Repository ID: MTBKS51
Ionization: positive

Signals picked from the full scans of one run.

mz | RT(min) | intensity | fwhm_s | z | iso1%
714.687 | 16.76 | 8.0e1 | 6 | - | -
409.362 | 16.76 | 6.8e1 | 4 | - | -
430.349 | 16.76 | 5.2e1 | 6 | - | -
542.456 | 16.77 | 1.9e2 | 9 | - | -
617.575 | 16.77 | 1.6e2 | 6 | - | -
555.459 | 16.77 | 1.3e2 | 8 | - | -
663.662 | 16.77 | 1.1e2 | 4 | - | -
433.356 | 16.77 | 1.0e2 | 9 | - | -
713.636 | 16.77 | 1.0e2 | 7 | - | -
444.367 | 16.77 | 7.1e1 | 4 | - | -
601.518 | 16.78 | 2.0e2 | 5 | - | -
615.534 | 16.78 | 1.9e2 | 7 | - | -
655.560 | 16.78 | 1.3e2 | 11 | - | -
366.324 | 16.78 | 1.0e2 | 7 | - | -
716.558 | 16.78 | 1.0e2 | 10 | - | -
685.625 | 16.78 | 9.5e1 | 7 | - | -
706.704 | 16.78 | 8.9e1 | 15 | - | -
727.631 | 16.78 | 8.2e1 | 4 | - | -
442.439 | 16.78 | 8.0e1 | 7 | - | -
514.544 | 16.78 | 6.7e1 | 6 | - | -
485.491 | 16.78 | 6.0e1 | 4 | - | -
418.347 | 16.78 | 5.7e1 | 9 | - | -
526.436 | 16.79 | 1.9e2 | 11 | - | -
411.369 | 16.79 | 1.2e2 | 24 | - | -
583.492 | 16.79 | 1.1e2 | 6 | - | -
697.608 | 16.79 | 9.9e1 | 15 | - | -
740.652 | 16.79 | 9.5e1 | 7 | - | -
525.414 | 16.79 | 9.4e1 | 5 | - | -
694.591 | 16.79 | 9.1e1 | 6 | - | -
470.372 | 16.79 | 5.9e1 | 7 | - | -
553.553 | 16.79 | 1.9e2 | 5 | - | -
459.365 | 16.79 | 1.6e2 | 18 | - | -
616.471 | 16.79 | 9.2e1 | 8 | - | -
456.457 | 16.79 | 9.2e1 | 8 | - | -
429.313 | 16.79 | 9.1e1 | 4 | - | -
832.640 | 16.79 | 6.0e1 | 7 | - | -
217.109 | 16.79 | 4.5e1 | 4 | - | -
448.387 | 16.80 | 1.5e2 | 23 | - | -
556.580 | 16.80 | 1.4e2 | 7 | - | -
446.359 | 16.80 | 1.0e2 | 2 | - | -
723.616 | 16.80 | 9.6e1 | 5 | - | -
745.585 | 16.80 | 7.6e1 | 9 | - | -
747.583 | 16.80 | 6.9e1 | 7 | - | -
431.336 | 16.80 | 6.4e1 | 11 | - | -
363.295 | 16.80 | 6.3e1 | 4 | - | -
693.701 | 16.80 | 6.1e1 | 13 | - | -
370.334 | 16.80 | 5.9e1 | 19 | - | -
668.611 | 16.81 | 1.6e2 | 7 | - | -
599.523 | 16.81 | 1.4e2 | 8 | - | -
513.417 | 16.81 | 1.3e2 | 22 | - | -
394.345 | 16.81 | 1.2e2 | 5 | - | -
443.344 | 16.81 | 1.2e2 | 14 | - | -
367.314 | 16.81 | 1.0e2 | 12 | - | -
677.679 | 16.81 | 1.0e2 | 7 | - | -
851.245 | 16.81 | 9.9e1 | 5 | 1 | 70
850.247 | 16.81 | 9.3e1 | 5 | - | -
382.342 | 16.81 | 8.8e1 | 18 | - | -
472.386 | 16.81 | 8.5e1 | 9 | - | -
427.398 | 16.81 | 8.2e1 | 9 | - | -
389.289 | 16.81 | 7.3e1 | 12 | - | -
749.551 | 16.81 | 6.9e1 | 5 | - | -
413.383 | 16.81 | 6.8e1 | 3 | - | -
500.523 | 16.81 | 6.6e1 | 10 | - | -
705.708 | 16.81 | 5.4e1 | 7 | - | -
349.289 | 16.81 | 5.4e1 | 7 | - | -
481.449 | 16.82 | 2.1e2 | 7 | - | -
626.563 | 16.82 | 1.9e2 | 6 | - | -
447.368 | 16.82 | 1.9e2 | 12 | - | -
437.384 | 16.82 | 1.8e2 | 7 | - | -
726.631 | 16.82 | 1.5e2 | 4 | - | -
423.371 | 16.82 | 1.5e2 | 4 | - | -
568.474 | 16.82 | 1.4e2 | 7 | - | -
712.623 | 16.82 | 1.4e2 | 5 | - | -
483.470 | 16.82 | 1.3e2 | 18 | - | -
500.420 | 16.82 | 1.3e2 | 16 | - | -
371.310 | 16.82 | 1.3e2 | 2 | - | -
497.387 | 16.82 | 1.2e2 | 7 | - | -
638.540 | 16.82 | 1.1e2 | 3 | - | -
675.654 | 16.82 | 1.1e2 | 12 | - | -
541.548 | 16.82 | 1.1e2 | 9 | - | -
851.261 | 16.82 | 8.3e1 | 4 | - | -
703.696 | 16.82 | 6.7e1 | 16 | - | -
370.341 | 16.82 | 5.1e1 | 12 | - | -
392.302 | 16.83 | 1.8e2 | 8 | - | -
654.584 | 16.83 | 1.7e2 | 9 | - | -
583.600 | 16.83 | 1.7e2 | 17 | - | -
473.378 | 16.83 | 1.6e2 | 8 | - | -
498.399 | 16.83 | 1.6e2 | 7 | - | -
514.438 | 16.83 | 1.5e2 | 19 | - | -
439.402 | 16.83 | 1.5e2 | 17 | - | -
627.540 | 16.83 | 1.5e2 | 8 | - | -
661.642 | 16.83 | 1.4e2 | 12 | - | -
495.361 | 16.83 | 1.3e2 | 3 | - | -
499.407 | 16.83 | 1.3e2 | 5 | - | -
527.541 | 16.83 | 1.1e2 | 11 | - | -
486.410 | 16.83 | 1.1e2 | 3 | - | -
572.430 | 16.83 | 1.1e2 | 3 | - | -
406.343 | 16.83 | 8.8e1 | 5 | - | -
102.094 | 16.83 | 8.3e1 | 26 | - | -
754.671 | 16.83 | 8.2e1 | 6 | - | -
637.524 | 16.83 | 7.3e1 | 5 | - | -
355.302 | 16.83 | 6.4e1 | 8 | - | -
488.416 | 16.84 | 1.6e2 | 18 | - | -
501.412 | 16.84 | 1.6e2 | 10 | - | -
555.460 | 16.84 | 1.4e2 | 5 | - | -
699.611 | 16.84 | 1.3e2 | 7 | - | -
335.283 | 16.84 | 1.3e2 | 17 | - | -
555.573 | 16.84 | 1.2e2 | 8 | - | -
369.323 | 16.84 | 1.0e2 | 31 | - | -
716.705 | 16.84 | 8.8e1 | 8 | - | -
458.373 | 16.84 | 8.7e1 | 18 | - | -
609.495 | 16.84 | 8.2e1 | 4 | - | -
661.504 | 16.84 | 7.0e1 | 4 | - | -
691.522 | 16.84 | 6.6e1 | 6 | - | -
733.559 | 16.84 | 5.2e1 | 5 | - | -
410.364 | 16.84 | 1.8e2 | 13 | - | -
487.394 | 16.84 | 1.6e2 | 9 | - | -
631.595 | 16.84 | 1.6e2 | 12 | - | -
527.434 | 16.84 | 1.5e2 | 25 | - | -
663.652 | 16.84 | 1.3e2 | 4 | - | -
541.452 | 16.84 | 1.2e2 | 7 | - | -
540.441 | 16.84 | 1.2e2 | 5 | - | -
471.374 | 16.84 | 1.1e2 | 12 | - | -
556.582 | 16.84 | 1.1e2 | 8 | - | -
611.186 | 16.84 | 7.8e1 | 6 | - | -
616.459 | 16.84 | 7.4e1 | 4 | - | -
354.303 | 16.84 | 7.2e1 | 4 | - | -
701.673 | 16.84 | 7.1e1 | 6 | - | -
398.376 | 16.84 | 6.9e1 | 11 | - | -
533.366 | 16.84 | 6.1e1 | 4 | - | -
404.320 | 16.84 | 6.1e1 | 15 | - | -
416.318 | 16.84 | 5.9e1 | 6 | - | -
217.113 | 16.84 | 4.9e1 | 8 | - | -
467.427 | 16.85 | 2.0e2 | 7 | - | -
603.567 | 16.85 | 1.8e2 | 5 | - | -
613.526 | 16.85 | 1.7e2 | 10 | - | -
671.600 | 16.85 | 1.2e2 | 7 | - | -
415.308 | 16.85 | 1.1e2 | 41 | - | -
680.577 | 16.85 | 9.7e1 | 10 | - | -
382.337 | 16.85 | 9.4e1 | 4 | - | -
722.620 | 16.85 | 8.5e1 | 7 | - | -
550.188 | 16.85 | 6.5e1 | 4 | - | -
402.308 | 16.85 | 6.5e1 | 10 | - | -
428.417 | 16.85 | 6.3e1 | 7 | - | -
541.145 | 16.85 | 6.0e1 | 4 | - | -
418.337 | 16.85 | 5.9e1 | 6 | - | -
336.292 | 16.85 | 5.2e1 | 8 | - | -
461.386 | 16.86 | 2.0e2 | 76 | - | -
654.594 | 16.86 | 1.9e2 | 5 | - | -
470.472 | 16.86 | 1.4e2 | 7 | - | -
726.649 | 16.86 | 1.3e2 | 5 | - | -
666.689 | 16.86 | 1.2e2 | 5 | - | -
383.339 | 16.86 | 7.5e1 | 10 | - | -
704.556 | 16.86 | 6.4e1 | 6 | - | -
698.610 | 16.87 | 2.0e2 | 6 | - | -
495.463 | 16.87 | 2.0e2 | 5 | - | -
682.627 | 16.87 | 1.3e2 | 4 | - | -
667.548 | 16.87 | 8.5e1 | 10 | - | -
575.534 | 16.88 | 1.9e2 | 6 | - | -
497.490 | 16.88 | 1.6e2 | 11 | - | -
712.636 | 16.88 | 1.6e2 | 7 | - | -
685.593 | 16.88 | 1.5e2 | 4 | - | -
425.384 | 16.88 | 1.4e2 | 6 | - | -
627.547 | 16.88 | 1.4e2 | 6 | - | -
407.337 | 16.88 | 1.1e2 | 4 | - | -
380.328 | 16.88 | 1.0e2 | 12 | - | -
680.704 | 16.88 | 9.6e1 | 11 | - | -
366.320 | 16.88 | 9.6e1 | 11 | - | -
397.349 | 16.88 | 9.5e1 | 9 | - | -
313.244 | 16.88 | 6.3e1 | 16 | - | -
587.509 | 16.89 | 1.9e2 | 4 | - | -
401.293 | 16.89 | 1.7e2 | 22 | - | -
515.430 | 16.89 | 1.7e2 | 7 | - | -
651.660 | 16.89 | 1.6e2 | 11 | - | -
596.501 | 16.89 | 1.4e2 | 4 | - | -
625.532 | 16.89 | 1.2e2 | 5 | - | -
570.600 | 16.89 | 1.2e2 | 21 | - | -
429.323 | 16.89 | 1.0e2 | 10 | - | -
417.319 | 16.89 | 9.8e1 | 10 | - | -
703.687 | 16.89 | 6.3e1 | 5 | - | -
719.551 | 16.89 | 5.7e1 | 5 | - | -
703.548 | 16.90 | 9.6e1 | 14 | - | -
711.625 | 16.90 | 8.0e1 | 6 | - | -
345.248 | 16.90 | 5.3e1 | 11 | - | -
670.610 | 16.90 | 2.0e2 | 7 | - | -
366.326 | 16.90 | 9.4e1 | 5 | - | -
679.682 | 16.90 | 9.3e1 | 4 | - | -
542.572 | 16.90 | 8.3e1 | 5 | - | -
471.469 | 16.90 | 6.3e1 | 4 | - | -
418.346 | 16.90 | 6.1e1 | 3 | - | -
423.366 | 16.91 | 1.4e2 | 5 | - | -
696.632 | 16.91 | 1.2e2 | 7 | - | -
458.383 | 16.91 | 8.1e1 | 5 | - | -
428.425 | 16.91 | 7.4e1 | 8 | - | -
652.668 | 16.92 | 1.6e2 | 7 | - | -
442.437 | 16.92 | 7.8e1 | 5 | - | -
461.379 | 16.93 | 1.8e2 | 6 | - | -
772.487 | 16.93 | 1.6e2 | 5 | 1 | 54
698.643 | 16.93 | 1.3e2 | 3 | - | -
732.464 | 16.93 | 1.3e2 | 5 | - | -
663.398 | 16.93 | 1.2e2 | 4 | - | -
800.488 | 16.94 | 1.7e2 | 3 | - | -
692.427 | 16.94 | 1.2e2 | 5 | - | -
761.456 | 16.94 | 9.1e1 | 5 | - | -
1556.046 | 16.94 | 5.2e1 | 2 | - | -
103.960 | 16.94 | 4.8e1 | 6 | - | -
501.390 | 16.95 | 2.0e2 | 3 | - | -
541.420 | 16.95 | 1.6e2 | 3 | - | -
789.476 | 16.95 | 1.5e2 | 3 | - | -
664.555 | 16.95 | 1.2e2 | 7 | - | -
782.507 | 16.95 | 1.2e2 | 4 | - | -
685.614 | 16.95 | 1.2e2 | 5 | - | -
768.503 | 16.95 | 1.1e2 | 4 | - | -
665.682 | 16.95 | 8.6e1 | 6 | - | -
672.432 | 16.95 | 8.4e1 | 3 | - | -
695.594 | 16.95 | 8.2e1 | 5 | - | -
824.553 | 16.95 | 7.9e1 | 3 | - | -
704.427 | 16.95 | 6.6e1 | 3 | - | -
730.727 | 16.95 | 6.3e1 | 8 | - | -
705.686 | 16.95 | 6.3e1 | 4 | - | -
335.274 | 16.95 | 1.9e2 | 7 | - | -
729.498 | 16.95 | 1.8e2 | 3 | - | -
752.501 | 16.95 | 1.6e2 | 3 | 1 | 52
788.559 | 16.95 | 1.3e2 | 4 | - | -
700.668 | 16.95 | 1.2e2 | 3 | - | -
712.469 | 16.95 | 1.0e2 | 3 | - | -
740.674 | 16.95 | 8.9e1 | 6 | - | -
718.716 | 16.95 | 8.2e1 | 10 | - | -
821.529 | 16.95 | 8.2e1 | 4 | - | -
659.420 | 16.96 | 1.0e2 | 4 | - | -
486.505 | 16.96 | 6.2e1 | 4 | - | -
760.454 | 16.97 | 2.0e2 | 3 | - | -
469.435 | 16.97 | 1.5e2 | 4 | - | -
484.493 | 16.97 | 1.4e2 | 6 | 1 | 41
740.492 | 16.97 | 1.2e2 | 4 | - | -
744.589 | 16.97 | 8.9e1 | 6 | - | -
754.475 | 16.97 | 5.8e1 | 3 | - | -
952.601 | 16.98 | 1.8e2 | 5 | - | -
583.604 | 16.98 | 1.4e2 | 7 | - | -
692.689 | 16.98 | 1.4e2 | 8 | - | -
422.382 | 16.99 | 1.2e2 | 4 | - | -
638.536 | 16.99 | 1.0e2 | 4 | - | -
724.659 | 16.99 | 8.9e1 | 8 | - | -
679.693 | 16.99 | 8.6e1 | 10 | - | -
428.418 | 16.99 | 7.0e1 | 7 | - | -
1701.114 | 17.00 | 1.7e2 | 4 | 1 | 110
498.398 | 17.00 | 1.4e2 | 4 | - | -
611.628 | 17.00 | 1.2e2 | 4 | - | -
384.355 | 17.00 | 1.1e2 | 7 | - | -
709.600 | 17.00 | 8.6e1 | 5 | - | -
1039.672 | 17.00 | 6.4e1 | 4 | - | -
584.503 | 17.01 | 1.7e2 | 4 | - | -
703.679 | 17.01 | 6.1e1 | 4 | - | -
1274.921 | 17.01 | 1.6e2 | 4 | 1 | 86
555.449 | 17.01 | 1.3e2 | 8 | - | -
710.649 | 17.01 | 9.4e1 | 3 | - | -
1707.076 | 17.01 | 6.9e1 | 3 | - | -
671.587 | 17.02 | 1.5e2 | 10 | - | -
1891.209 | 17.02 | 1.5e2 | 5 | 1 | 127
553.452 | 17.02 | 1.1e2 | 4 | - | -
1037.660 | 17.02 | 9.6e1 | 6 | - | -
352.320 | 17.02 | 8.6e1 | 3 | - | -
429.330 | 17.02 | 8.2e1 | 4 | - | -
730.711 | 17.02 | 7.6e1 | 5 | - | -
999.622 | 17.02 | 6.3e1 | 3 | - | -
678.679 | 17.03 | 2.0e2 | 19 | - | -
495.462 | 17.03 | 2.0e2 | 5 | - | -
312.332 | 17.03 | 2.0e2 | 4 | - | -
649.651 | 17.03 | 1.8e2 | 5 | - | -
975.539 | 17.03 | 1.8e2 | 8 | 1 | 67
645.603 | 17.03 | 1.8e2 | 8 | - | -
654.586 | 17.03 | 1.8e2 | 7 | - | -
696.627 | 17.03 | 1.4e2 | 5 | - | -
403.309 | 17.03 | 1.3e2 | 54 | - | -
889.540 | 17.03 | 1.2e2 | 3 | - | -
1037.642 | 17.03 | 9.3e1 | 6 | - | -
469.361 | 17.03 | 8.7e1 | 4 | - | -
457.359 | 17.03 | 8.4e1 | 2 | - | -
609.495 | 17.03 | 8.3e1 | 4 | - | -
789.608 | 17.03 | 6.4e1 | 4 | - | -
649.642 | 17.04 | 2.0e2 | 24 | - | -
603.567 | 17.04 | 1.8e2 | 4 | - | -
1024.658 | 17.04 | 1.7e2 | 9 | 1 | 66
569.589 | 17.04 | 1.4e2 | 6 | - | -
673.629 | 17.04 | 1.3e2 | 5 | - | -
540.451 | 17.04 | 1.3e2 | 9 | - | -
565.460 | 17.04 | 1.2e2 | 9 | - | -
1038.666 | 17.04 | 1.1e2 | 6 | - | -
910.492 | 17.04 | 1.1e2 | 6 | - | -
617.475 | 17.04 | 9.6e1 | 8 | - | -
417.327 | 17.04 | 9.4e1 | 5 | - | -
703.694 | 17.04 | 7.5e1 | 3 | - | -
470.470 | 17.05 | 1.4e2 | 13 | - | -
758.222 | 17.05 | 1.4e2 | 12 | - | -
726.654 | 17.05 | 1.4e2 | 9 | - | -
610.518 | 17.05 | 1.3e2 | 8 | - | -
513.524 | 17.05 | 1.3e2 | 56 | - | -
980.626 | 17.05 | 1.1e2 | 6 | 1 | 65
732.723 | 17.05 | 8.2e1 | 6 | - | -
932.551 | 17.05 | 5.6e1 | 5 | - | -
543.452 | 17.06 | 1.8e2 | 8 | - | -
961.566 | 17.06 | 1.7e2 | 7 | - | -
998.632 | 17.06 | 1.4e2 | 9 | - | -
456.458 | 17.06 | 1.1e2 | 4 | - | -
371.327 | 17.06 | 1.1e2 | 8 | - | -
950.530 | 17.06 | 9.0e1 | 5 | - | -
794.674 | 17.06 | 6.3e1 | 5 | - | -
990.561 | 17.06 | 5.6e1 | 4 | - | -
848.499 | 17.06 | 1.7e2 | 5 | 1 | 48
893.490 | 17.06 | 1.4e2 | 14 | 1 | 57
778.557 | 17.06 | 1.0e2 | 3 | - | -
471.379 | 17.06 | 1.0e2 | 3 | - | -
1005.616 | 17.06 | 7.2e1 | 6 | - | -
892.502 | 17.06 | 7.1e1 | 7 | - | -
848.509 | 17.07 | 1.7e2 | 11 | 1 | 48
643.571 | 17.07 | 1.7e2 | 10 | - | -
658.505 | 17.07 | 1.7e2 | 11 | - | -
379.310 | 17.07 | 1.6e2 | 12 | - | -
655.586 | 17.07 | 1.6e2 | 4 | - | -
554.454 | 17.07 | 1.2e2 | 5 | - | -
597.505 | 17.07 | 1.2e2 | 9 | - | -
486.404 | 17.07 | 1.2e2 | 11 | - | -
853.457 | 17.07 | 1.0e2 | 10 | 1 | 65
760.220 | 17.07 | 9.0e1 | 12 | - | -
528.560 | 17.07 | 8.4e1 | 10 | - | -
610.189 | 17.07 | 7.8e1 | 5 | - | -
511.409 | 17.07 | 7.6e1 | 3 | - | -
756.703 | 17.07 | 7.3e1 | 7 | - | -
639.661 | 17.08 | 1.3e2 | 13 | - | -
759.225 | 17.08 | 1.1e2 | 12 | - | -
962.578 | 17.08 | 9.7e1 | 6 | - | -
747.564 | 17.08 | 7.7e1 | 4 | - | -
705.702 | 17.08 | 7.6e1 | 12 | - | -
949.508 | 17.08 | 5.9e1 | 4 | - | -
335.283 | 17.09 | 1.4e2 | 11 | - | -
556.581 | 17.09 | 1.2e2 | 7 | - | -
444.360 | 17.09 | 8.3e1 | 8 | - | -
902.532 | 17.09 | 7.4e1 | 7 | - | -
703.679 | 17.09 | 7.1e1 | 3 | - | -
485.496 | 17.09 | 6.7e1 | 7 | - | -
514.443 | 17.10 | 1.6e2 | 6 | - | -
541.551 | 17.10 | 1.3e2 | 15 | - | -
569.583 | 17.11 | 1.8e2 | 35 | - | -
426.411 | 17.11 | 1.4e2 | 6 | - | -
710.635 | 17.11 | 1.3e2 | 5 | - | -
700.551 | 17.11 | 1.2e2 | 3 | - | -
930.557 | 17.11 | 8.6e1 | 4 | - | -
1042.922 | 17.11 | 7.1e1 | 5 | - | -
976.555 | 17.11 | 7.0e1 | 5 | - | -
486.510 | 17.11 | 6.9e1 | 12 | - | -
352.303 | 17.11 | 6.9e1 | 5 | - | -
611.519 | 17.12 | 1.5e2 | 9 | - | -
714.682 | 17.12 | 1.1e2 | 15 | - | -
666.574 | 17.12 | 1.1e2 | 5 | - | -
458.377 | 17.12 | 9.5e1 | 22 | - | -
942.578 | 17.12 | 6.8e1 | 8 | - | -
437.388 | 17.12 | 1.9e2 | 42 | - | -
654.579 | 17.12 | 1.7e2 | 5 | - | -
380.333 | 17.12 | 1.3e2 | 4 | - | -
471.372 | 17.12 | 1.2e2 | 3 | - | -
681.571 | 17.12 | 1.0e2 | 6 | - | -
102.094 | 17.12 | 9.6e1 | 39 | - | -
542.565 | 17.12 | 9.4e1 | 15 | - | -
667.700 | 17.12 | 7.5e1 | 6 | - | -
427.310 | 17.12 | 6.1e1 | 5 | - | -
448.392 | 17.13 | 1.9e2 | 50 | - | -
459.366 | 17.13 | 1.8e2 | 15 | - | -
512.416 | 17.13 | 1.7e2 | 54 | - | -
408.361 | 17.13 | 1.6e2 | 51 | - | -
527.541 | 17.13 | 1.5e2 | 27 | - | -
568.473 | 17.13 | 1.5e2 | 7 | - | -
683.592 | 17.13 | 1.4e2 | 6 | - | -
411.366 | 17.13 | 1.3e2 | 18 | - | -
406.339 | 17.13 | 1.1e2 | 36 | - | -
625.524 | 17.13 | 1.1e2 | 9 | - | -
457.357 | 17.13 | 1.0e2 | 14 | - | -
367.313 | 17.13 | 9.8e1 | 17 | - | -
612.647 | 17.13 | 8.9e1 | 9 | - | -
730.717 | 17.13 | 8.1e1 | 8 | - | -
273.176 | 17.13 | 7.7e1 | 8 | - | -
675.518 | 17.13 | 7.5e1 | 8 | - | -
511.397 | 17.13 | 7.5e1 | 4 | - | -
414.403 | 17.13 | 6.9e1 | 8 | - | -
791.580 | 17.13 | 5.9e1 | 4 | - | -
455.417 | 17.14 | 2.1e2 | 4 | - | -
453.413 | 17.14 | 2.0e2 | 3 | - | -
688.669 | 17.14 | 1.9e2 | 29 | - | -
629.562 | 17.14 | 1.8e2 | 8 | - | -
501.418 | 17.14 | 1.8e2 | 8 | - | -
447.370 | 17.14 | 1.8e2 | 33 | - | -
712.635 | 17.14 | 1.7e2 | 4 | - | -
381.324 | 17.14 | 1.6e2 | 40 | - | -
499.404 | 17.14 | 1.5e2 | 34 | - | -
567.463 | 17.14 | 1.4e2 | 9 | - | -
696.632 | 17.14 | 1.4e2 | 6 | - | -
415.308 | 17.14 | 1.3e2 | 47 | - | -
541.440 | 17.14 | 1.3e2 | 4 | - | -
584.607 | 17.14 | 1.2e2 | 8 | - | -
372.309 | 17.14 | 1.2e2 | 2 | - | -
458.369 | 17.14 | 1.1e2 | 6 | - | -
